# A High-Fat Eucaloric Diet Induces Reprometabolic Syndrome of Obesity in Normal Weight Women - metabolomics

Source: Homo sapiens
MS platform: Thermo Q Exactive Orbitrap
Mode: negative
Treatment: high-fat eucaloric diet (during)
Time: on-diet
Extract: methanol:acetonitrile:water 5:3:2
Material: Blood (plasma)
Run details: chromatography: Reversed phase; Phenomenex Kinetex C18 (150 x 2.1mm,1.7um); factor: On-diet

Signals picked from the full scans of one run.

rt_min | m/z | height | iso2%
2.75 | 72.008 | 7.7e4 | -
2.75 | 174.933 | 6.4e4 | -
2.75 | 160.070 | 2.6e5 | -
2.75 | 147.075 | 1.1e5 | -
2.75 | 184.915 | 9.6e4 | -
2.75 | 221.104 | 7.1e4 | -
2.76 | 215.093 | 1.6e5 | -
2.76 | 213.097 | 1.1e5 | -
2.76 | 185.070 | 1.1e5 | -
2.76 | 256.132 | 1.1e5 | -
2.76 | 139.069 | 8.9e4 | -
2.76 | 209.058 | 8.7e4 | -
2.76 | 231.089 | 8.7e4 | -
2.76 | 190.061 | 1.5e5 | -
2.76 | 205.966 | 1.2e5 | -
2.76 | 447.349 | 8.5e4 | -
2.76 | 214.859 | 8.4e4 | -
2.76 | 206.076 | 7.5e4 | -
2.77 | 75.007 | 9.9e4 | -
2.78 | 83.026 | 6.4e4 | -
2.78 | 299.259 | 1.9e5 | -
2.78 | 571.513 | 1.9e5 | -
2.79 | 557.458 | 9.7e4 | -
2.79 | 228.108 | 8.5e4 | -
2.79 | 133.014 | 7.4e4 | -
2.80 | 126.030 | 1.2e5 | -
2.80 | 113.071 | 1.0e5 | -
2.80 | 102.008 | 8.7e4 | -
2.80 | 169.061 | 8.5e4 | -
2.80 | 244.084 | 1.5e5 | -
2.80 | 145.014 | 9.2e4 | -
2.80 | 116.034 | 7.6e4 | -
2.81 | 375.319 | 1.4e5 | -
2.81 | 206.076 | 8.9e4 | -
2.82 | 320.138 | 7.7e4 | -
2.83 | 389.289 | 1.2e5 | -
2.83 | 159.942 | 8.1e4 | -
2.83 | 280.095 | 9.1e4 | -
2.84 | 140.939 | 2.2e5 | -
2.84 | 724.528 | 1.3e5 | -
2.84 | 211.082 | 9.8e4 | -
2.84 | 100.003 | 9.8e4 | -
2.84 | 277.096 | 9.6e4 | -
2.84 | 117.027 | 8.7e4 | -
2.85 | 403.325 | 2.4e5 | -
2.85 | 657.335 | 1.7e5 | -
2.85 | 194.905 | 1.3e5 | -
2.85 | 803.564 | 1.0e5 | -
2.85 | 220.084 | 9.0e4 | -
2.85 | 765.527 | 2.9e5 | -
2.85 | 152.045 | 2.4e5 | -
2.85 | 257.116 | 2.3e5 | -
2.85 | 152.082 | 1.5e5 | -
2.85 | 106.003 | 1.2e5 | -
2.85 | 778.566 | 9.6e4 | -
2.86 | 191.093 | 3.9e5 | -
2.86 | 178.061 | 3.4e5 | -
2.86 | 175.098 | 2.8e5 | -
2.86 | 189.089 | 2.6e5 | -
2.86 | 176.082 | 2.4e5 | -
2.86 | 131.060 | 2.3e5 | -
2.86 | 195.067 | 2.2e5 | -
2.86 | 292.132 | 2.1e5 | -
2.86 | 193.072 | 2.1e5 | -
2.86 | 242.105 | 1.9e5 | -
2.86 | 174.086 | 1.7e5 | -
2.86 | 232.084 | 1.6e5 | -
2.86 | 236.094 | 1.6e5 | -
2.86 | 154.061 | 1.5e5 | -
2.86 | 296.127 | 1.5e5 | -
2.86 | 203.104 | 1.5e5 | -
2.86 | 213.078 | 1.3e5 | -
2.86 | 256.132 | 1.3e5 | -
2.86 | 271.095 | 1.1e5 | -
2.86 | 294.111 | 1.1e5 | -
2.86 | 228.108 | 1.1e5 | -
2.86 | 258.100 | 1.0e5 | -
2.86 | 112.998 | 1.0e5 | -
2.86 | 110.023 | 9.4e4 | -
2.86 | 156.031 | 9.2e4 | -
2.86 | 262.085 | 8.9e4 | -
2.86 | 280.132 | 2.5e5 | -
2.87 | 722.514 | 3.0e5 | -
2.87 | 593.373 | 2.6e5 | -
2.87 | 534.354 | 1.9e5 | -
2.87 | 451.325 | 1.3e5 | -
2.87 | 351.203 | 1.2e5 | -
2.87 | 509.362 | 1.1e5 | -
2.87 | 206.068 | 1.2e5 | -
2.87 | 205.966 | 1.2e5 | -
2.87 | 306.122 | 1.1e5 | -
2.87 | 189.097 | 9.6e4 | -
2.88 | 701.595 | 2.2e5 | -
2.88 | 447.348 | 1.9e5 | -
2.88 | 792.550 | 1.6e5 | -
2.88 | 673.482 | 1.6e5 | -
2.88 | 551.363 | 1.5e5 | -
2.88 | 671.351 | 1.4e5 | -
2.88 | 669.299 | 1.3e5 | -
2.88 | 85.173 | 1.1e5 | -
2.88 | 180.033 | 3.7e5 | -
2.88 | 885.550 | 3.6e5 | -
2.88 | 611.330 | 3.5e5 | -
2.88 | 687.579 | 3.0e5 | -
2.88 | 158.974 | 2.9e5 | -
2.88 | 341.270 | 2.8e5 | -
2.88 | 417.341 | 2.7e5 | -
2.88 | 329.288 | 2.6e5 | -
2.88 | 579.358 | 2.6e5 | -
2.88 | 362.286 | 2.4e5 | -
2.88 | 723.519 | 1.7e5 | -
2.88 | 201.957 | 1.5e5 | -
2.88 | 84.021 | 1.4e5 | -
2.88 | 613.560 | 1.1e5 | -
2.88 | 139.061 | 1.1e5 | -
2.88 | 785.671 | 1.1e5 | -
2.88 | 159.942 | 1.0e5 | -
2.88 | 671.298 | 8.9e4 | -
2.89 | 76.987 | 1.3e5 | -
2.89 | 611.384 | 3.6e5 | -
2.89 | 155.001 | 2.8e5 | -
2.89 | 123.066 | 2.3e5 | -
2.89 | 179.093 | 1.7e5 | -
2.89 | 259.095 | 1.2e5 | -
2.89 | 145.015 | 1.1e5 | -
2.90 | 230.105 | 2.8e5 | -
2.90 | 319.143 | 1.7e5 | -
2.90 | 267.100 | 1.3e5 | -
2.90 | 137.054 | 1.2e5 | -
2.90 | 594.376 | 1.1e5 | -
2.90 | 75.007 | 1.1e5 | -
2.90 | 521.391 | 1.0e5 | -
2.90 | 231.100 | 2.0e5 | -
2.90 | 217.084 | 1.8e5 | -
2.90 | 240.089 | 1.3e5 | -
2.90 | 277.096 | 1.2e5 | -
2.90 | 128.024 | 7.4e4 | -
2.91 | 133.014 | 1.4e5 | -
2.91 | 145.038 | 1.2e5 | -
2.93 | 67.029 | 3.6e5 | -
2.93 | 151.061 | 2.7e5 | -
2.93 | 248.080 | 1.1e5 | -
2.94 | 140.045 | 3.4e5 | -
2.94 | 201.078 | 3.3e5 | -
2.94 | 192.088 | 1.5e5 | -
2.94 | 94.028 | 1.4e5 | -
2.94 | 194.049 | 1.3e5 | -
2.94 | 185.070 | 1.1e5 | -
2.94 | 280.095 | 1.0e5 | -
2.94 | 116.034 | 9.7e4 | -
2.94 | 212.077 | 9.5e4 | -
2.94 | 137.034 | 2.9e5 | -
2.94 | 305.127 | 2.5e5 | -
2.94 | 268.132 | 2.0e5 | -
2.94 | 164.065 | 1.8e5 | -
2.94 | 242.176 | 1.8e5 | -
2.94 | 201.097 | 1.6e5 | -
2.94 | 473.385 | 1.6e5 | -
2.94 | 246.100 | 1.4e5 | -
2.94 | 284.127 | 1.3e5 | -
2.94 | 303.112 | 1.2e5 | -
2.94 | 140.024 | 1.1e5 | -
2.94 | 160.936 | 9.5e4 | -
2.94 | 346.154 | 8.9e4 | -
2.95 | 267.111 | 2.1e5 | -
2.95 | 84.019 | 1.4e5 | -
2.95 | 207.088 | 9.8e4 | -
2.95 | 228.089 | 3.3e5 | -
2.95 | 242.116 | 3.2e5 | -
2.95 | 218.104 | 2.7e5 | -
2.95 | 212.069 | 1.9e5 | -
2.95 | 65.060 | 1.9e5 | -
2.95 | 265.121 | 1.7e5 | -
2.95 | 217.120 | 1.5e5 | -
2.95 | 317.127 | 1.4e5 | -
2.95 | 147.075 | 1.4e5 | -
2.95 | 262.085 | 1.3e5 | -
2.95 | 190.109 | 1.3e5 | -
2.95 | 245.116 | 1.3e5 | -
2.95 | 206.068 | 1.3e5 | -
2.95 | 162.086 | 1.3e5 | -
2.95 | 149.054 | 1.2e5 | -
2.95 | 318.122 | 1.2e5 | -
2.95 | 147.055 | 1.1e5 | -
2.95 | 306.122 | 1.1e5 | -
2.96 | 323.221 | 3.2e5 | -
2.96 | 337.236 | 2.4e5 | -
2.96 | 315.254 | 2.1e5 | -
2.96 | 533.455 | 1.6e5 | -
2.96 | 374.282 | 1.5e5 | -
2.96 | 320.271 | 1.4e5 | -
2.96 | 807.603 | 9.5e4 | -
2.96 | 729.626 | 2.1e5 | -
2.96 | 204.052 | 7.3e4 | -
2.97 | 293.180 | 8.9e4 | -
2.98 | 400.297 | 1.3e5 | -
2.98 | 379.297 | 1.2e5 | -
2.98 | 106.046 | 1.1e5 | -
2.98 | 149.035 | 1.1e5 | -
2.98 | 349.236 | 3.7e5 | -
2.98 | 116.893 | 1.7e5 | -
2.98 | 106.010 | 1.4e5 | -
2.98 | 259.095 | 1.0e5 | -
2.99 | 265.148 | 3.6e5 | -
2.99 | 833.620 | 2.6e5 | -
2.99 | 70.312 | 2.5e5 | -
2.99 | 317.226 | 1.5e5 | -
2.99 | 117.931 | 1.5e5 | -
2.99 | 341.270 | 1.2e5 | -
2.99 | 366.268 | 1.1e5 | -
2.99 | 100.925 | 8.2e4 | -
3.00 | 585.487 | 3.4e5 | -
3.00 | 755.642 | 3.1e5 | -
3.00 | 67.950 | 3.0e5 | -
3.00 | 756.644 | 2.5e5 | -
3.00 | 363.252 | 2.1e5 | -
3.00 | 716.524 | 1.6e5 | -
3.00 | 116.894 | 1.4e5 | -
3.00 | 792.551 | 1.3e5 | -
3.00 | 68.062 | 1.2e5 | -
3.00 | 421.167 | 1.2e5 | -
3.00 | 449.364 | 1.2e5 | -
3.00 | 612.331 | 9.2e4 | -
3.00 | 216.052 | 9.1e4 | -
3.00 | 85.173 | 9.0e4 | -
3.00 | 144.019 | 2.1e5 | -
3.00 | 157.122 | 1.6e5 | -
3.00 | 227.202 | 7.5e4 | -
3.02 | 76.986 | 1.5e5 | -
3.02 | 186.086 | 8.5e4 | -
3.03 | 137.054 | 9.4e4 | -
3.03 | 298.157 | 6.6e4 | -
3.03 | 222.078 | 2.7e5 | -
3.03 | 93.044 | 2.4e5 | -
3.03 | 92.032 | 1.7e5 | -
3.03 | 284.127 | 1.3e5 | -
3.03 | 207.088 | 1.1e5 | -
3.03 | 117.027 | 9.9e4 | -
3.03 | 152.082 | 9.8e4 | -
3.03 | 176.065 | 9.3e4 | -
3.03 | 309.122 | 8.3e4 | -
3.03 | 163.098 | 8.3e4 | -
3.04 | 258.100 | 6.5e4 | -
3.04 | 100.003 | 8.5e4 | -
3.04 | 129.054 | 8.4e4 | -
3.05 | 112.014 | 7.6e4 | -
3.05 | 151.025 | 7.1e4 | -
3.05 | 83.000 | 6.9e4 | -
3.06 | 351.204 | 7.5e4 | -
3.06 | 174.933 | 8.1e4 | -
3.06 | 94.979 | 7.5e4 | -
3.07 | 259.095 | 8.6e4 | -
3.07 | 141.066 | 6.2e4 | -
3.07 | 101.034 | 9.4e4 | -
3.08 | 137.071 | 1.4e5 | -
3.08 | 121.998 | 9.9e4 | -
3.08 | 334.154 | 9.3e4 | -
3.08 | 238.110 | 9.0e4 | -
3.08 | 344.138 | 8.8e4 | -
3.08 | 271.095 | 7.4e4 | -
3.08 | 215.105 | 3.8e5 | -
3.08 | 251.105 | 3.6e5 | -
3.08 | 148.070 | 3.4e5 | -
3.08 | 242.116 | 3.1e5 | -
3.08 | 255.100 | 2.7e5 | -
3.08 | 226.092 | 2.0e5 | -
3.08 | 164.057 | 1.8e5 | -
3.08 | 268.095 | 1.7e5 | -
3.08 | 129.044 | 1.6e5 | -
3.08 | 263.105 | 1.6e5 | -
3.08 | 292.132 | 1.5e5 | -
3.08 | 253.104 | 1.5e5 | -
3.08 | 179.093 | 1.5e5 | -
3.08 | 137.082 | 1.5e5 | -
3.08 | 317.127 | 1.4e5 | -
3.08 | 147.055 | 1.2e5 | -
3.08 | 145.059 | 1.2e5 | -
3.08 | 245.116 | 1.2e5 | -
3.08 | 294.111 | 1.1e5 | -
3.08 | 114.008 | 1.1e5 | -
3.08 | 190.109 | 1.0e5 | -
3.08 | 192.088 | 1.0e5 | -
3.08 | 124.998 | 9.5e4 | -
3.08 | 133.998 | 9.4e4 | -
3.08 | 185.070 | 9.3e4 | -
3.08 | 256.132 | 9.0e4 | -
3.08 | 309.122 | 8.7e4 | -
3.08 | 211.081 | 8.7e4 | -
3.08 | 151.070 | 8.5e4 | -
3.08 | 240.108 | 8.4e4 | -
3.09 | 236.094 | 1.2e5 | -
3.09 | 239.068 | 1.1e5 | -
3.09 | 493.390 | 1.1e5 | -
3.09 | 147.075 | 1.1e5 | -
3.09 | 206.068 | 1.0e5 | -
3.09 | 594.376 | 9.7e4 | -
3.09 | 239.060 | 9.1e4 | -
3.09 | 341.270 | 8.5e4 | -
3.10 | 688.582 | 1.0e5 | -
3.10 | 785.672 | 1.0e5 | -
3.10 | 299.099 | 1.0e5 | -
3.10 | 160.936 | 1.0e5 | -
3.10 | 702.598 | 7.6e4 | -
3.10 | 535.405 | 6.7e4 | -
3.10 | 539.432 | 1.6e5 | -
3.10 | 599.545 | 1.2e5 | -
3.10 | 669.299 | 9.2e4 | -
3.10 | 724.528 | 6.0e4 | -
3.11 | 612.331 | 9.5e4 | -
3.11 | 521.391 | 7.3e4 | -
3.11 | 135.944 | 2.7e5 | -
3.11 | 117.931 | 1.7e5 | -
3.11 | 658.338 | 8.3e4 | -
3.11 | 206.076 | 8.1e4 | -
3.11 | 258.100 | 6.2e4 | -
3.12 | 253.217 | 7.1e4 | -
3.13 | 89.023 | 7.4e4 | -
3.13 | 124.058 | 6.6e4 | -
3.14 | 425.364 | 1.5e5 | -
3.14 | 121.014 | 1.1e5 | -
3.14 | 106.047 | 1.0e5 | -
3.14 | 91.012 | 7.6e4 | -
3.14 | 190.109 | 1.0e5 | -
3.14 | 213.097 | 9.3e4 | -
3.15 | 306.122 | 1.1e5 | -
3.15 | 115.039 | 8.8e4 | -
3.15 | 160.936 | 8.8e4 | -
3.15 | 212.077 | 8.7e4 | -
3.15 | 256.132 | 8.3e4 | -
3.15 | 139.061 | 8.2e4 | -
3.15 | 228.108 | 7.7e4 | -
3.15 | 128.009 | 7.6e4 | -
3.16 | 320.138 | 1.0e5 | -
3.16 | 245.116 | 9.4e4 | -
3.16 | 238.092 | 9.4e4 | -
3.16 | 238.110 | 9.3e4 | -
3.16 | 303.112 | 1.2e5 | -
3.16 | 106.070 | 1.1e5 | -
3.16 | 259.095 | 7.7e4 | -
3.18 | 133.943 | 9.8e4 | -
3.18 | 403.307 | 7.8e4 | -
3.19 | 671.351 | 1.4e5 | -
3.19 | 688.581 | 1.3e5 | -
3.19 | 116.962 | 1.3e5 | -
3.19 | 159.942 | 1.1e5 | -
3.19 | 613.560 | 1.1e5 | -
3.19 | 802.561 | 1.1e5 | -
3.19 | 392.309 | 1.0e5 | -
3.19 | 351.203 | 9.4e4 | -
3.19 | 256.846 | 9.2e4 | -
3.19 | 329.270 | 8.6e4 | -
3.19 | 551.363 | 7.8e4 | -
3.19 | 280.095 | 1.0e5 | -
3.19 | 346.154 | 9.6e4 | -
3.19 | 220.084 | 9.2e4 | -
3.20 | 298.157 | 7.5e4 | -
3.20 | 295.264 | 1.7e5 | -
3.21 | 99.990 | 7.1e4 | -
3.22 | 149.035 | 7.8e4 | -
3.22 | 106.047 | 9.5e4 | -
3.22 | 116.936 | 8.7e4 | -
3.22 | 139.061 | 8.0e4 | -
3.22 | 189.097 | 7.8e4 | -
3.22 | 521.390 | 7.6e4 | -
3.23 | 133.998 | 2.3e5 | -
3.23 | 142.015 | 1.2e5 | -
3.23 | 103.016 | 1.2e5 | -
3.23 | 128.009 | 9.5e4 | -
3.23 | 130.027 | 9.5e4 | -
3.23 | 160.014 | 7.9e4 | -
3.24 | 613.560 | 1.0e5 | -
3.24 | 367.262 | 9.2e4 | -
3.24 | 792.551 | 8.6e4 | -
3.24 | 114.948 | 7.3e4 | -
3.24 | 148.025 | 7.7e4 | -
3.25 | 203.057 | 1.8e5 | -
3.25 | 106.070 | 1.3e5 | -
3.25 | 160.937 | 1.2e5 | -
3.25 | 174.933 | 9.5e4 | -
3.25 | 309.122 | 9.2e4 | -
3.25 | 702.598 | 8.7e4 | -
3.26 | 155.045 | 7.5e4 | -
3.27 | 137.939 | 1.1e5 | -
3.27 | 206.076 | 8.3e4 | -
3.27 | 189.097 | 7.7e4 | -
3.27 | 66.016 | 8.7e4 | -
3.27 | 256.846 | 7.6e4 | -
3.28 | 178.072 | 1.6e5 | -
3.28 | 137.071 | 9.2e4 | -
3.29 | 131.009 | 2.3e5 | -
3.30 | 82.016 | 7.8e4 | -
3.30 | 99.990 | 6.8e4 | -
3.31 | 185.070 | 1.0e5 | -
3.31 | 187.037 | 8.0e4 | -
3.31 | 221.121 | 7.0e4 | -
3.31 | 105.019 | 7.9e4 | -
3.32 | 129.031 | 6.4e4 | -
3.33 | 147.074 | 1.0e5 | -
3.33 | 175.081 | 9.6e4 | -
3.33 | 217.120 | 9.2e4 | -
